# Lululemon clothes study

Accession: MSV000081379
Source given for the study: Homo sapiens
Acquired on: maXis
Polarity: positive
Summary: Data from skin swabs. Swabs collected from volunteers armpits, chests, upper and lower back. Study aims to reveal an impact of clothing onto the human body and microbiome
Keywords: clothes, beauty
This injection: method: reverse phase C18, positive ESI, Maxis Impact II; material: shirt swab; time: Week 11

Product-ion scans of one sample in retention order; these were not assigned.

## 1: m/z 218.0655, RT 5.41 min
mz	I
77.0478	25
105.0347	100
106.0399	31
137.1011	34
160.9955	35
161.9906	21
163.0696	18
177.0939	25
195.0448	24
196.9907	18
197.0104	33
198.0181	18
215.0233	33
216.0255	20

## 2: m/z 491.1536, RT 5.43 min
mz	I
95.0862	26
147.0408	22
187.1472	20
211.1739	19
215.1076	20
267.0565	21
280.2062	18
334.0990	100
335.0457	21
335.1040	20
336.1694	28
383.1263	18
411.2617	18
477.1291	20

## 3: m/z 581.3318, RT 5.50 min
mz	I
97.0650	25
126.1028	25
162.1040	25
177.0897	23
183.1036	21
207.0605	30
243.0310	21
299.1596	21
346.1911	21
393.2210	39
494.3575	22
537.3123	23
579.3141	35
581.3244	100

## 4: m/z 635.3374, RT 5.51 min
mz	I
143.1063	19
155.0327	21
221.1417	16
249.1066	19
323.2195	16
337.1021	22
365.1370	43
366.1385	21
367.1740	21
372.1609	16
415.2228	19
450.2716	17
614.4302	17
635.3380	100

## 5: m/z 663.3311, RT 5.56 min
mz	I
158.0925	11
222.1022	11
249.1071	49
294.1927	11
350.2379	15
361.2165	11
437.2100	20
454.2538	11
469.2467	11
475.2300	16
489.1860	14
596.6076	13
643.4551	12
663.3280	100

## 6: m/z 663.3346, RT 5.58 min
mz	I
164.1161	14
177.0909	11
183.1146	14
231.0955	16
249.1085	18
289.0953	11
437.2147	15
466.1639	11
475.1589	12
475.2294	15
563.3472	12
661.3455	18
661.3832	16
663.3342	100

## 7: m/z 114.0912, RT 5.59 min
mz	I
96.0769	10
114.0908	100

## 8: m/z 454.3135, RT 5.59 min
mz	I
159.0608	26
168.0168	22
189.1187	22
213.1631	20
237.1542	21
267.0752	22
275.1809	29
295.2120	25
296.1812	21
305.1765	20
314.1959	20
400.1628	28
435.3272	20
454.3181	100

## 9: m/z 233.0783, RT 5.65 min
mz	I
171.0771	100
195.1756	83
213.0358	87
217.1099	70

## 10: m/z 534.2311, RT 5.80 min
mz	I
121.1035	23
149.0591	100
150.0665	19
175.0977	24
176.1322	24
193.0858	69
209.7597	27
233.0849	24
259.1121	21
290.3417	20
307.1157	52
347.1397	23
351.1527	24
369.6672	21

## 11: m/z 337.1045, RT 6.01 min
mz	I
99.0689	10
127.1383	14
146.0639	18
146.0904	5
263.1550	16
263.2422	11
277.2131	10
291.1884	10
302.1124	11
302.1644	9
321.2075	10
335.1857	12
335.2199	13
337.1029	100

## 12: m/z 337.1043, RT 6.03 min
mz	I
151.1330	11
165.0977	7
191.0880	8
199.0170	6
208.1145	13
225.0363	7
228.1028	12
251.1679	12
310.6779	13
317.2517	8
334.9763	5
335.1768	10
335.2202	10
337.1052	100

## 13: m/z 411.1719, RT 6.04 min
mz	I
163.1053	17
202.1081	24
221.1190	17
225.1528	28
229.0813	26
261.1837	27
270.1767	17
277.1609	17
287.1910	45
310.3059	27
331.2181	34
349.0852	17
350.2247	18
411.1708	100

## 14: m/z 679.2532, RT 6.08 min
mz	I
109.0361	12
111.0793	11
165.1611	12
173.1379	12
177.1279	10
207.0636	10
297.2411	12
337.1057	84
365.1372	100
366.1389	50
433.2983	10
558.2678	11
625.4137	11
659.4518	12

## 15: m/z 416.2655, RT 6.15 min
mz	I
89.0747	17
107.0675	14
151.0949	31
204.1339	14
216.1215	21
219.1770	14
248.1432	19
302.2611	15
319.2816	100
320.2848	33
336.3134	23
337.1839	15
374.2158	16
383.1522	22

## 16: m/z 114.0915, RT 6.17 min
mz	I
114.0691	14
114.0924	100

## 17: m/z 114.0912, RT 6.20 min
mz	I
96.0890	22
114.0928	100

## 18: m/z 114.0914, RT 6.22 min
mz	I
114.0440	25
114.0915	100

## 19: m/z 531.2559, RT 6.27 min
mz	I
141.1167	16
149.0607	16
164.1181	19
166.1013	17
177.1116	26
219.2118	18
411.3304	22
427.3085	16
451.3640	23
452.3600	26
493.3656	23
495.3271	16
508.9959	17
531.2524	100

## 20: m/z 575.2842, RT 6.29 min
mz	I
217.1415	9
227.1256	13
239.0799	11
245.1334	9
247.2030	10
369.2273	13
371.2456	11
393.9273	11
455.3291	29
537.2623	10
539.3267	18
558.3553	9
573.3406	30
575.2819	100

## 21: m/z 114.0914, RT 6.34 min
mz	I
113.6736	11
113.7968	24
114.0911	100
114.1114	15
114.1859	13

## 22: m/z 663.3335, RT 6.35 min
mz	I
171.1103	4
175.0427	4
227.1279	5
228.1650	4
245.1339	4
247.1401	4
313.2751	7
361.2432	4
543.3839	15
544.3875	5
563.4128	7
661.3821	4
661.4438	7
663.3353	100

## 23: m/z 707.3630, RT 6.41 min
mz	I
171.1093	6
175.0936	5
195.0394	5
229.1537	6
301.1414	6
353.2613	5
377.2435	6
586.4346	6
587.4158	15
588.4142	8
606.4307	11
607.4308	10
627.4662	7
707.3618	100

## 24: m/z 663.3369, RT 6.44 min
mz	I
91.0519	18
184.0740	78
199.0649	19
221.1339	22
245.1915	25
271.1532	18
276.2003	20
297.2078	20
313.2156	20
347.2274	19
411.1849	19
543.3846	24
614.4826	21
663.3323	100

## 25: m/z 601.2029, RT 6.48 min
mz	I
139.1000	7
233.0779	16
241.0713	7
285.1889	7
341.3673	7
381.1021	10
399.2395	7
479.1700	15
563.4302	7
583.4361	11
585.3652	7
585.4568	8
598.4662	8
601.2084	100

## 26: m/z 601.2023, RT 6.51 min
mz	I
109.0965	5
133.0880	5
189.1069	5
233.0783	13
344.2938	6
381.0893	14
415.2603	9
479.1614	7
580.2909	6
582.2690	7
583.4353	8
598.4543	6
599.2145	6
601.2030	100

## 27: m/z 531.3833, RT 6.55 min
mz	I
111.0834	16
115.0687	13
166.0836	16
170.1154	12
199.1427	12
210.1035	13
243.1615	17
245.1458	25
281.1692	12
289.1593	13
300.2561	13
428.3061	13
499.3561	12
531.3856	100

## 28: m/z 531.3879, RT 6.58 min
mz	I
85.1035	9
184.0835	9
189.1736	9
245.1316	8
249.1923	7
250.2655	9
280.2421	12
332.1712	7
380.2656	7
487.3523	11
494.9566	8
497.3413	7
498.2984	9
531.3840	100

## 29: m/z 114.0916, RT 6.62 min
mz	I
114.0695	26
114.0918	100
114.5571	5

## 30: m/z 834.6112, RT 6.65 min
mz	I
89.0543	16
133.0878	23
177.1113	26
221.1367	17
263.1394	15
283.2578	16
313.2701	17
376.2653	21
491.3621	15
553.2835	14
664.1516	16
831.5537	22
832.5295	15
834.6120	100

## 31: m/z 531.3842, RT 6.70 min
mz	I
203.0715	3
215.0838	3
215.1870	3
233.0800	4
245.1492	4
271.2019	3
309.1349	3
327.1946	5
349.2001	3
364.1228	4
405.2373	4
461.6780	3
529.3513	7
531.3864	100

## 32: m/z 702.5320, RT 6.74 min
mz	I
89.0599	14
133.0855	17
161.0718	12
163.1128	11
169.0850	9
171.1239	10
177.1144	11
279.1867	10
355.2213	11
357.2096	12
427.2654	11
445.2369	10
605.3047	10
702.5336	100

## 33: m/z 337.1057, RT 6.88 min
mz	I
95.0510	25
189.1654	17
191.1372	26
273.6967	16
293.2482	16
321.2542	30
321.2899	18
335.1619	25
337.1062	100

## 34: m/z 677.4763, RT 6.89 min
mz	I
195.1223	6
208.1313	5
288.1989	6
351.2160	6
378.1986	5
405.2209	5
435.3228	8
436.3315	7
639.4521	6
639.9105	6
641.4544	7
663.2269	5
675.4073	9
677.4830	100

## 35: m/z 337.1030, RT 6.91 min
mz	I
96.9908	12
185.0983	12
193.1136	12
217.0480	8
228.1445	3
273.1863	5
279.2364	9
305.2535	13
319.2336	9
321.2757	6
335.1252	9
335.2141	14
335.2711	13
337.1051	100

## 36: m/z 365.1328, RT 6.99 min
mz	I
103.0811	18
151.0986	19
170.9937	19
173.0807	33
245.0478	22
251.0478	19
285.1815	19
301.0755	20
301.2137	17
348.2892	24
357.1381	19
362.1838	19
363.2888	19
365.1350	100

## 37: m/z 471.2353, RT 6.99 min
mz	I
114.0970	8
142.9426	9
153.0682	9
169.1238	7
195.1239	10
217.0452	7
225.2273	8
239.1697	8
392.3492	7
413.2789	8
461.3146	8
469.3233	11
469.5032	8
471.2382	100

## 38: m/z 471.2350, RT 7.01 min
mz	I
115.0775	17
123.1044	17
133.0759	16
150.0599	15
152.1111	19
167.1534	17
195.1252	19
215.1772	15
315.0912	21
391.2881	19
391.3383	29
454.3049	27
456.2425	17
471.2352	100

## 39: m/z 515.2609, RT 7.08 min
mz	I
99.0375	17
177.0650	16
177.1180	28
228.1120	13
239.1503	13
285.1348	13
395.3174	22
435.3729	24
436.3723	16
438.4068	13
455.3253	15
472.2263	14
497.3979	16
515.2629	100

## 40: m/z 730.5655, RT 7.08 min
mz	I
115.1129	27
184.0733	100
203.1543	11
279.1372	11
402.1772	11
415.2228	12
417.2281	12
515.2740	17
545.3588	12
633.4703	13
677.4657	13
680.3861	11
714.5378	13
730.5728	69

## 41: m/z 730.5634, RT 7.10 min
mz	I
116.0990	13
117.1226	15
173.1535	34
174.1566	20
175.1299	13
184.0746	100
189.1164	13
227.1413	11
231.1974	17
250.2093	14
289.2487	14
415.2341	18
713.5395	12
730.5671	86

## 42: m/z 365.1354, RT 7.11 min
mz	I
176.9694	11
183.1017	17
233.1502	11
234.1791	9
235.2164	7
249.1488	16
264.2649	13
311.2361	12
347.1752	8
348.3376	11
359.2451	12
362.8702	13
365.1361	100

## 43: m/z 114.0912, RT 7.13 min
mz	I
113.0207	20
113.9265	21
114.0519	14
114.0924	100

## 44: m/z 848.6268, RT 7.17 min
mz	I
85.1016	9
133.0858	35
134.0924	15
175.0947	17
177.1099	38
241.2588	9
241.2928	9
478.2983	10
565.3295	10
603.3305	9
719.4945	10
733.5311	9
808.0012	9
848.6266	100

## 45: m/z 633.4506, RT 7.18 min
mz	I
191.1369	9
223.1307	11
249.1796	10
251.1261	8
309.1624	9
343.1046	10
347.2188	9
348.1360	8
361.0507	8
365.1338	8
532.3070	10
556.2419	9
631.4221	13
633.4540	100

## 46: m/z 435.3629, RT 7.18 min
mz	I
125.1365	36
133.0869	100
177.1114	64
197.2197	35
232.1290	41
254.1427	39
285.2817	32
308.7389	34
341.2075	42
397.3022	35
398.2713	32
414.7489	35
417.3220	41
427.2878	66

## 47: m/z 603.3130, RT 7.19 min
mz	I
133.0851	4
216.1130	4
267.0462	4
275.1714	4
443.2728	4
483.2769	4
483.3677	12
484.3624	6
485.3689	6
499.3610	5
523.3693	9
523.4167	4
601.3751	5
603.3144	100

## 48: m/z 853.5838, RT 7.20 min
mz	I
101.0790	10
138.1405	10
177.1171	11
211.1416	9
293.1493	9
354.2157	9
367.1157	10
429.2762	10
556.8439	10
834.9113	9
849.6354	12
850.6352	14
851.8798	9
853.5825	100

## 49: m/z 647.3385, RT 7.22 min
mz	I
133.0899	3
205.1144	2
235.1064	3
239.0914	3
243.1127	4
307.1321	2
309.1386	2
345.2039	2
373.2159	2
439.3558	3
527.3965	12
528.3959	6
544.3907	2
647.3406	100

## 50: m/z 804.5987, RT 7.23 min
mz	I
81.0310	25
101.0972	27
115.1125	25
133.0860	38
159.2094	35
175.1312	39
231.1923	29
288.1588	26
493.3594	32
517.2856	28
559.2815	28
758.5150	28
801.4910	26
804.6055	100

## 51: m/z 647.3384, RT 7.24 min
mz	I
93.0675	4
161.1372	3
221.1422	3
239.0858	5
265.2170	3
306.2701	4
309.1346	3
365.1351	4
419.3284	3
527.2744	3
527.3909	18
528.3969	5
567.3799	3
647.3403	100

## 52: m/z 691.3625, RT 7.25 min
mz	I
243.1185	4
265.1068	3
271.1787	3
283.1064	3
285.1037	3
571.4143	8
572.4144	5
572.4250	3
573.4301	3
592.4397	4
611.4019	3
687.9214	3
689.4599	3
691.3680	100

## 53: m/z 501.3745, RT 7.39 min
mz	I
85.1017	19
89.0597	21
111.0710	19
138.1263	23
205.1282	19
213.1282	19
299.2910	21
339.2534	19
371.2440	22
451.6510	22
481.3520	33
498.8095	23
499.3730	40
501.3683	100

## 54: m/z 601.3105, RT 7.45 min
mz	I
175.1491	7
179.0666	7
259.0399	15
315.0975	18
316.1009	10
427.3519	7
471.1815	7
499.2422	9
527.2356	8
528.2453	15
581.4447	7
598.4904	12
599.4988	7
601.3124	100

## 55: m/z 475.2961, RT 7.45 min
mz	I
85.0983	17
102.0708	22
133.0893	41
251.0492	85
252.0524	34
307.1101	76
308.1127	21
363.1715	100
364.1808	25
419.2345	66
420.2345	34
472.8005	15
473.2916	22
475.3010	31

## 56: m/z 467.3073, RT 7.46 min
mz	I
122.0641	16
133.0900	17
177.1154	33
210.1162	16
243.1597	18
271.2091	19
284.2311	15
298.1615	22
351.7116	33
377.2151	16
437.2390	17
456.3163	40
465.3116	16
467.3116	100

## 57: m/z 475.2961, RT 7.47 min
mz	I
157.1229	20
195.1002	18
206.1366	21
251.0481	63
276.1700	19
307.1090	53
308.1191	20
363.1336	27
363.1738	88
364.1781	22
419.2411	100
420.2399	24
473.2857	25
475.2965	57

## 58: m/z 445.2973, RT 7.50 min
mz	I
89.0597	47
133.0804	45
175.1036	42
177.1172	50
189.0503	44
283.1734	41
299.2635	44
300.2703	42
331.1701	41
333.2427	44
427.3191	44
434.8089	100
435.7449	48
445.3006	47

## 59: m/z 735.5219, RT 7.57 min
mz	I
171.0616	2
184.0731	28
185.0750	5
199.1323	2
395.3727	2
401.2191	2
701.4125	2
731.5782	2
732.5656	3
732.5979	2
733.4734	2
733.5134	3
733.5652	2
735.5248	100

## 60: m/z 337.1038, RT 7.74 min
mz	I
107.0698	11
108.0743	10
109.1036	17
129.0666	14
142.9864	12
161.1385	9
171.0286	8
181.1650	10
197.0816	9
203.0304	11
269.2429	12
318.3152	11
335.2517	19
337.1082	100

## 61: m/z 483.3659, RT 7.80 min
mz	I
123.0781	10
189.1117	21
190.1131	10
227.1253	16
228.1328	11
239.1454	11
247.0516	13
405.3644	10
445.3892	14
472.2866	9
473.8502	11
480.5541	19
481.3353	11
483.3659	100

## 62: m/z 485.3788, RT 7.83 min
mz	I
185.1338	31
233.1503	18
247.1756	13
249.1112	15
252.0556	18
319.1310	14
380.4063	17
409.3333	16
419.3458	16
451.3816	13
462.7191	14
483.3670	28
483.8777	24
485.3811	100

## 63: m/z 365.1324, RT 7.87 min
mz	I
109.0905	13
139.9890	12
161.1300	9
175.9906	10
212.1299	13
229.0060	17
244.1137	12
265.0425	18
315.0351	15
363.2119	16
365.1378	100

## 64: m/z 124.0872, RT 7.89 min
mz	I
123.0905	23
123.9677	16
124.0098	15
124.0408	25
124.0876	100

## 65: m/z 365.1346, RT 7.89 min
mz	I
107.0883	28
125.0966	18
156.0738	12
159.0912	19
175.1143	24
199.0224	16
233.1165	18
264.2646	15
331.2720	27
346.2626	14
347.1748	16
365.1386	100

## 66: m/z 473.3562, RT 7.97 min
mz	I
101.0946	14
115.1122	70
116.1162	15
117.0908	100
118.1135	13
173.1540	59
174.1561	37
175.1333	59
176.1352	13
233.1735	44
234.1834	16
251.1842	13
291.2149	26
350.2567	14

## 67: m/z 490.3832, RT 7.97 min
mz	I
81.0311	18
97.1013	15
115.1124	100
116.1152	15
117.0926	29
157.1233	14
173.1526	82
214.1528	38
231.1963	33
233.1689	15
243.1793	16
447.3001	15
484.3500	21
488.3949	16

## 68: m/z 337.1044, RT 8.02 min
mz	I
87.0023	4
87.0432	25
295.0436	19
297.2438	14
335.2259	13
335.2916	13
337.1033	100

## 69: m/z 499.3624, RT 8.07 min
mz	I
99.0506	18
109.0773	15
117.0938	22
140.0446	15
165.1144	15
191.1086	17
209.1073	16
210.1231	17
267.3214	18
418.9880	20
484.3036	17
496.3343	20
497.3561	23
499.3582	100

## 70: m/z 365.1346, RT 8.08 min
mz	I
97.0983	30
184.8916	19
194.1215	23
225.0021	21
227.7587	12
296.8559	22
329.2258	18
331.2162	8
338.3470	18
365.1387	100

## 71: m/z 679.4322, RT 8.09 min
mz	I
222.1109	22
243.0835	23
322.1780	25
341.2139	25
365.1401	100
386.2995	23
397.2217	23
465.3718	28
477.3306	27
489.3838	23
517.3463	28
598.4715	25
677.4450	34
679.4381	31

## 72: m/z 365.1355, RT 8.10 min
mz	I
115.1135	24
244.1282	4
291.1946	28
292.1708	14
361.9702	17
363.2103	12
363.2444	13
365.1408	100

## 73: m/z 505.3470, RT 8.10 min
mz	I
107.0900	13
115.0836	15
116.1135	15
117.0906	24
135.1026	16
175.0770	15
234.1824	14
238.1044	11
266.2065	14
338.1057	13
349.2474	15
373.2760	14
445.3789	11
505.3485	100

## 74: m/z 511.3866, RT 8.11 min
mz	I
101.0944	13
115.0756	9
115.1118	51
117.0919	38
173.1542	100
174.1563	13
175.1325	50
231.1930	18
233.1744	31
234.1747	14
291.2144	15
347.2730	10
447.2890	8
503.3496	9

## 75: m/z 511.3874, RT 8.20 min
mz	I
81.0314	16
115.0751	11
115.1121	98
116.1152	10
117.0919	76
118.0952	9
173.1541	100
174.1597	13
175.1330	37
176.1371	10
185.1342	9
231.1958	23
233.1752	43
291.2168	13

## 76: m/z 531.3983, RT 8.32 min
mz	I
99.0814	10
101.0955	8
115.0772	17
115.1123	57
117.0915	100
118.0928	16
135.1020	10
157.1309	9
173.1553	60
175.1343	61
176.1360	14
231.1956	12
233.1756	57
234.1757	8

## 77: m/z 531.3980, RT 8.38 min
mz	I
115.1129	53
116.1142	9
117.0918	100
118.0966	18
173.1198	12
173.1538	52
174.1583	18
175.1335	51
176.1380	12
231.1974	13
233.1742	43
234.1826	12
251.1869	10
291.2161	33

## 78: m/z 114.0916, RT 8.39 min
mz	I
114.0652	14
114.0930	100
114.3078	5

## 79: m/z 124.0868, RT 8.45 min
mz	I
77.4990	15
124.0872	100

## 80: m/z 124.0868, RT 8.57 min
mz	I
123.0945	13
124.0871	100

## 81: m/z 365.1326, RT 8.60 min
mz	I
93.0694	10
111.0522	12
131.1052	10
167.0941	10
173.1538	9
195.9244	13
216.9716	14
244.2003	7
267.1568	11
284.3007	14
311.1654	13
344.1793	9
363.1786	14
365.1363	100

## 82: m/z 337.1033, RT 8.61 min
mz	I
117.0921	10
162.9039	9
295.0409	12
334.6654	7
335.2147	11
337.1033	100

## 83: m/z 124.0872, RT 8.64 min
mz	I
123.0731	24
123.0947	24
124.0426	12
124.0875	100
124.1073	24

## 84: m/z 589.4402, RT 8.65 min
mz	I
99.0785	11
101.0971	25
115.0750	10
115.1121	86
117.0909	100
135.1031	16
173.1546	82
174.1591	16
175.1327	87
231.1952	10
233.1732	54
291.2143	27
349.2569	19
350.2655	11

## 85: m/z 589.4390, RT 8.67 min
mz	I
99.0806	8
101.0961	9
115.0755	11
115.1121	61
117.0911	100
118.0941	9
173.1537	60
174.1570	7
175.1327	63
231.1967	6
233.1738	33
234.1778	8
291.2150	24
349.2591	9

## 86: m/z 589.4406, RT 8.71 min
mz	I
101.0960	11
115.0749	25
115.1125	73
116.1195	6
117.0916	100
118.0953	10
173.1538	81
174.1573	8
175.1332	88
176.1355	7
231.1944	10
233.1756	40
291.2179	19
349.2591	11

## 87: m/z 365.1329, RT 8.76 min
mz	I
167.0661	16
190.9008	15
245.0293	17
294.8640	8
322.0690	16
338.3488	8
347.3683	10
349.1596	11
365.1374	100

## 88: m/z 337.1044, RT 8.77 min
mz	I
158.0751	6
162.9114	6
179.1372	5
230.8048	5
236.8831	6
237.1437	9
247.0807	3
288.1342	5
303.3005	6
314.3874	8
335.1799	5
335.2083	8
337.1027	100

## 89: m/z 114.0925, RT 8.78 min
mz	I
113.1626	33
114.0917	100

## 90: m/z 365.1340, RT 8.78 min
mz	I
115.1157	23
125.0785	27
199.1989	16
229.8316	18
231.0711	26
284.3035	24
305.1693	24
347.2965	18
365.1331	100

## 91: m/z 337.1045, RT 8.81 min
mz	I
101.0745	3
173.1503	9
289.7919	13
313.0776	18
317.0436	10
335.2217	9
337.1033	100
